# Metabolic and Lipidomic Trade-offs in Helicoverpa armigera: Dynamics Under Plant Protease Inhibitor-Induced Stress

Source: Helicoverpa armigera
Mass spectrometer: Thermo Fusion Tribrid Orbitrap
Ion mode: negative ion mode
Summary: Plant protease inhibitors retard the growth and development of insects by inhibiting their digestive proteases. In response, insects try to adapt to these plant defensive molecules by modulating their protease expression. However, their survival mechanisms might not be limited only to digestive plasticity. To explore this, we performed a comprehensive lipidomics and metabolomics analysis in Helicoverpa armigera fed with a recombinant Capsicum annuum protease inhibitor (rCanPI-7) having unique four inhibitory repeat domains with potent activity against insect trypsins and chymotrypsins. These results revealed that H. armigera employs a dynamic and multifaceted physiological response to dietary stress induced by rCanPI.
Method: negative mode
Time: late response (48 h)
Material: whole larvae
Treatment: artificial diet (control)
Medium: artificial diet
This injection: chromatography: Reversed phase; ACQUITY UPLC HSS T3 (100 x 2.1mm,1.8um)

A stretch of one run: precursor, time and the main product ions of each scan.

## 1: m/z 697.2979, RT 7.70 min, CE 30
493.3357 100 / 561.3221 6

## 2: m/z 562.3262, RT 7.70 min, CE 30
96.9599 4 / 493.3349 4 / 494.3390 100

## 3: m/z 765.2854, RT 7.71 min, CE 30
112.9851 4 / 148.8143 2 / 148.8206 2 / 148.8268 2 / 148.8334 5
148.8398 2 / 148.8521 2 / 493.3357 100 / 561.3233 20

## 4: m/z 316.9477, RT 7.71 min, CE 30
112.9854 100 / 173.4909 4

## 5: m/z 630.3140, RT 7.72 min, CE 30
493.3362 10 / 494.2969 2 / 494.3390 100 / 562.3264 5

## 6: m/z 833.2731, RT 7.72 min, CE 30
108.9848 2 / 112.9851 4 / 493.2943 5 / 493.3356 100 / 561.3233 31
790.0305 2

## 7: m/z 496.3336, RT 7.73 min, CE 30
89.0591 1 / 96.9595 3 / 98.9558 9 / 98.9637 1 / 141.9970 1
236.1991 1 / 237.9813 1 / 355.6715 1 / 406.3936 1 / 496.3375 100

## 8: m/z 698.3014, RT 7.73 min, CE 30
493.3365 10 / 494.2971 2 / 494.3390 100 / 562.3264 7

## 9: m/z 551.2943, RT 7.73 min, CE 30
493.3356 100 / 551.2941 17

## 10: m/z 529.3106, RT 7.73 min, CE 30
76.9883 1 / 79.9570 2 / 81.9528 2 / 87.9838 1 / 114.8892 1
202.8718 1 / 311.2956 27 / 312.2990 10 / 313.3022 12 / 447.3491 1
449.3546 1 / 529.3066 100

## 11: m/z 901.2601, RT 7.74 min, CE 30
112.9850 12 / 148.8104 8 / 148.8186 14 / 148.8269 18 / 148.8367 24
148.8453 15 / 148.8539 9 / 148.8626 7 / 148.8701 6 / 153.8271 6
219.8360 5 / 412.4186 6 / 493.3357 100 / 561.3234 63 / 648.9033 7

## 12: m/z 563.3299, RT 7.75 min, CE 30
96.9598 2 / 493.3358 4 / 494.3392 6 / 495.3380 100

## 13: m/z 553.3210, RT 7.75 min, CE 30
79.9573 4 / 177.0568 3 / 179.9758 3 / 308.9238 3 / 324.1379 3
337.3114 43 / 406.3338 3 / 493.3358 54 / 495.3362 14 / 497.3584 3
553.3226 100

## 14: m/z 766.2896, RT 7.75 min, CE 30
93.0995 3 / 101.9583 3 / 118.0307 3 / 158.9346 3 / 203.7745 3
301.9187 3 / 313.0356 4 / 313.8757 3 / 481.0128 3 / 493.3361 19
494.3387 100 / 555.9153 3 / 561.3251 4 / 562.3267 27 / 625.1919 3
752.8715 4

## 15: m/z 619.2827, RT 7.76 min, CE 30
80.0429 3 / 144.0496 4 / 177.2122 4 / 246.7875 3 / 452.5450 4
493.3356 100 / 551.2944 56

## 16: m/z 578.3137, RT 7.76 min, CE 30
112.0365 3 / 115.9061 4 / 132.0316 4 / 153.9579 4 / 318.1482 4
341.9943 3 / 434.2303 4 / 488.1925 3 / 493.3353 100 / 494.3383 23
578.3139 17

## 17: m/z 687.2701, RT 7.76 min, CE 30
97.0002 3 / 111.0078 3 / 113.8913 3 / 117.0076 3 / 405.9980 3
406.0335 5 / 467.1685 3 / 493.2950 5 / 493.3358 100 / 551.2941 41
561.3248 4 / 590.4274 3

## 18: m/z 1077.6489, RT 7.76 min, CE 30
155.9225 8 / 329.0322 8 / 395.4515 8 / 422.4545 8 / 448.6957 9
478.6524 8 / 493.3354 100 / 545.4842 8 / 677.5112 9 / 890.0477 9
1009.6619 49

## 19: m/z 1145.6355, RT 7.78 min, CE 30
109.0288 10 / 122.9823 12 / 139.9581 10 / 151.8859 9 / 163.8709 11
208.2079 11 / 407.2197 11 / 493.3358 100 / 824.4025 10 / 826.3016 10
1009.6615 39 / 1019.1695 11

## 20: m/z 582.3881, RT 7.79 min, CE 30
99.9112 12 / 112.9548 10 / 225.7749 10 / 284.0687 58 / 285.0724 47
313.1083 95 / 314.1115 100 / 582.3884 65

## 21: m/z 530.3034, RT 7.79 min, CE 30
109.9606 4 / 119.1535 5 / 131.9708 4 / 311.2956 12 / 312.2989 28
313.3011 7 / 530.3069 100

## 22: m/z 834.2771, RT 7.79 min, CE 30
78.9238 6 / 109.0180 6 / 112.9853 8 / 125.0987 5 / 171.0755 6
244.8942 6 / 406.7010 7 / 406.7318 8 / 451.9867 6 / 493.3359 19
494.3389 100 / 562.3248 36 / 828.5788 8

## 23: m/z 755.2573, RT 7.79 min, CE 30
85.9711 7 / 162.1444 8 / 238.8916 18 / 407.0274 8 / 465.0554 8
489.8364 8 / 493.3360 100 / 535.6815 8 / 551.2946 92 / 561.3242 17

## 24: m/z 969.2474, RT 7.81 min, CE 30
107.0570 7 / 112.9854 12 / 238.1098 8 / 493.3357 100 / 561.3238 82
827.4088 9

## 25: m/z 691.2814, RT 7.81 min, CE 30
116.0015 11 / 148.8112 16 / 148.8174 24 / 148.8234 22 / 148.8292 47
148.8368 40 / 148.8426 26 / 148.8487 26 / 148.8548 15 / 333.7865 13
352.8595 14 / 369.6516 16 / 469.2770 11 / 470.9272 14 / 493.3344 20
551.6890 13 / 582.3512 13 / 623.2938 100

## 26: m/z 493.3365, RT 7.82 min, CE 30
96.9599 11 / 493.3362 100

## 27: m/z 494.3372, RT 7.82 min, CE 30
96.9599 12 / 494.3390 100

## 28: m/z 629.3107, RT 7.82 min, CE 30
493.3357 100 / 561.3232 5

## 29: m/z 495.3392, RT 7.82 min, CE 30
96.9599 6 / 98.9558 6 / 98.9638 1 / 495.3374 100

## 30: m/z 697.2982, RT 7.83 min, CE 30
493.3357 100 / 561.3234 7

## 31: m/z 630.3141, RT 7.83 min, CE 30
493.3368 7 / 494.3388 100 / 562.3273 5

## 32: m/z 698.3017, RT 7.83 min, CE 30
493.3354 15 / 494.2969 3 / 494.3386 100 / 562.3245 6

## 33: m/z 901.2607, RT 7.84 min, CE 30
94.9082 5 / 112.9851 12 / 209.2376 5 / 270.7366 5 / 383.7835 5
467.3174 5 / 468.0038 4 / 493.3355 100 / 493.3741 8 / 515.3096 5
535.4816 5 / 561.3230 58

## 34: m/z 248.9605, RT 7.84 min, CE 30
87.8371 4 / 112.9854 100 / 155.9996 4 / 173.4837 11 / 173.4924 8

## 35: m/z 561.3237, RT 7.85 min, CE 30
96.9599 3 / 493.3358 100

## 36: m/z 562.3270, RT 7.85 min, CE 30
96.9601 3 / 493.3358 4 / 494.3387 100

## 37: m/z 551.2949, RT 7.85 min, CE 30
96.9596 2 / 493.3358 100 / 551.2933 17

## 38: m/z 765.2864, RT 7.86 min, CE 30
112.9851 3 / 493.3356 100 / 561.3228 19

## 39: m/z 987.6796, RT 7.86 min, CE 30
115.8668 3 / 167.8922 3 / 179.7922 2 / 232.9186 3 / 310.9495 3
395.6839 3 / 406.6700 4 / 493.3355 100 / 602.8482 3 / 757.2218 3

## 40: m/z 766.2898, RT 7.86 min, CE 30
259.1979 4 / 311.7146 4 / 320.9111 4 / 357.8240 3 / 487.0036 4
493.3347 19 / 494.3384 100 / 562.3274 22 / 576.0550 4 / 609.9934 4

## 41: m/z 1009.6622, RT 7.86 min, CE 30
157.9392 6 / 255.7420 7 / 268.3194 7 / 407.4533 6 / 493.3358 100
494.3396 8 / 559.1185 8 / 696.1769 8 / 888.2901 9 / 894.3557 7
1009.6625 32

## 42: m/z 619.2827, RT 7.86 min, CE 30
284.8289 4 / 287.8939 4 / 318.2516 4 / 407.6667 4 / 493.3361 100
520.3342 4 / 523.1346 3 / 545.3193 3 / 551.2949 64

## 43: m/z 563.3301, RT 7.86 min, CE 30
98.9556 2 / 493.3365 7 / 494.3409 4 / 495.3378 100

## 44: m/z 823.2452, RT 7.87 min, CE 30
127.8493 10 / 257.7323 11 / 278.8526 10 / 329.9532 11 / 468.4156 10
493.3344 100 / 551.2947 86 / 561.3251 18

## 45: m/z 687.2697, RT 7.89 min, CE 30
128.9538 4 / 240.0208 4 / 409.4260 5 / 420.2811 4 / 422.7321 4
486.1602 4 / 493.3360 100 / 493.3683 3 / 536.7887 4 / 551.2937 37
554.0341 4 / 656.2176 4 / 677.0235 5

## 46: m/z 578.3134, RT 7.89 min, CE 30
102.9117 3 / 124.0110 4 / 133.1102 4 / 226.8972 4 / 250.7467 4
277.1096 4 / 397.0300 4 / 415.6856 4 / 493.3359 100 / 494.3385 13
578.3145 22

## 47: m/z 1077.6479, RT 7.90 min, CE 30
147.0309 18 / 405.8508 20 / 428.4284 20 / 446.3531 21 / 493.3363 100
645.8487 22 / 648.3623 18 / 792.8297 20 / 1009.6667 54 / 1064.6617 25

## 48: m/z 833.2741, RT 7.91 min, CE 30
112.9851 5 / 407.7337 2 / 493.2942 4 / 493.3356 100 / 561.3236 27

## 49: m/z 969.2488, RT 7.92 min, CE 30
112.9852 20 / 126.0813 8 / 159.1460 9 / 311.8144 8 / 357.9332 7
405.8853 9 / 444.2872 8 / 493.3362 100 / 561.3224 80 / 613.7096 9
636.2244 8 / 745.6360 8 / 915.9057 10

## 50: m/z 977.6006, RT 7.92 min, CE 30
76.0424 5 / 101.8763 4 / 111.0373 5 / 123.9183 5 / 205.1594 5
221.1548 8 / 277.1811 25 / 299.8826 6 / 332.2111 5 / 347.2233 23
395.2452 6 / 397.1892 6 / 399.7486 5 / 409.7826 7 / 433.8675 5
437.2545 54 / 454.7099 5 / 471.6989 5 / 655.4213 100 / 807.2655 6

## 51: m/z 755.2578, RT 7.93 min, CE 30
101.9329 7 / 102.9563 8 / 165.1857 6 / 169.9310 8 / 186.9566 6
238.8911 14 / 303.6777 6 / 335.3313 7 / 361.0006 7 / 407.7631 6
407.8046 7 / 410.9288 7 / 451.3363 6 / 493.3359 100 / 528.2989 7
551.2961 75 / 669.0132 7 / 688.3930 7
